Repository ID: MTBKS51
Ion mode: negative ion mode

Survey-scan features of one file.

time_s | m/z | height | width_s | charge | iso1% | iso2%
398 | 173.873 | 1.5e1 | 17 | - | - | -
398 | 228.165 | 8.1e0 | 3 | - | - | -
398 | 187.849 | 6.1e0 | 5 | - | - | -
399 | 118.993 | 6.9e0 | 8 | - | - | -
400 | 206.969 | 2.2e1 | 7 | - | - | -
400 | 100.930 | 1.5e1 | 17 | - | - | -
400 | 183.014 | 1.5e1 | 7 | - | - | -
401 | 478.196 | 1.7e1 | 4 | - | - | -
401 | 341.111 | 1.7e1 | 4 | - | - | -
401 | 744.187 | 1.2e1 | 5 | - | - | -
401 | 625.220 | 1.1e1 | 7 | - | - | -
401 | 210.956 | 4.1e0 | 5 | - | - | -
401 | 270.870 | 3.2e0 | 4 | - | - | -
402 | 178.975 | 9.8e0 | 7 | - | - | -
402 | 469.791 | 5.3e0 | 4 | - | - | -
402 | 118.925 | 5.1e0 | 4 | - | - | -
402 | 492.099 | 1.5e1 | 5 | - | - | -
403 | 206.974 | 1.7e1 | 5 | - | - | -
403 | 174.881 | 1.1e1 | 3 | - | - | -
403 | 534.055 | 7.1e0 | 4 | - | - | -
403 | 163.865 | 4.1e0 | 5 | - | - | -
403 | 617.239 | 1.4e1 | 4 | - | - | -
405 | 661.253 | 2.1e1 | 6 | - | - | -
405 | 125.874 | 1.4e1 | 2 | - | - | -
405 | 145.931 | 1.2e1 | 3 | - | - | -
405 | 603.308 | 1.5e1 | 7 | - | - | -
406 | 341.113 | 1.3e1 | 3 | - | - | -
407 | 605.309 | 4.1e0 | 5 | - | - | -
408 | 100.935 | 1.7e1 | 6 | - | - | -
408 | 585.241 | 8.1e0 | 5 | - | - | -
408 | 165.899 | 4.1e0 | 5 | - | - | -
408 | 114.933 | 7.1e0 | 5 | - | - | -
409 | 162.981 | 1.2e1 | 10 | - | - | -
409 | 159.861 | 5.1e0 | 6 | - | - | -
409 | 145.935 | 1.2e1 | 5 | - | - | -
409 | 118.936 | 8.1e0 | 4 | - | - | -
409 | 123.900 | 6.6e0 | 12 | - | - | -
410 | 183.014 | 1.5e1 | 9 | - | - | -
410 | 127.875 | 1.3e1 | 5 | - | - | -
410 | 117.927 | 1.8e1 | 24 | - | - | -
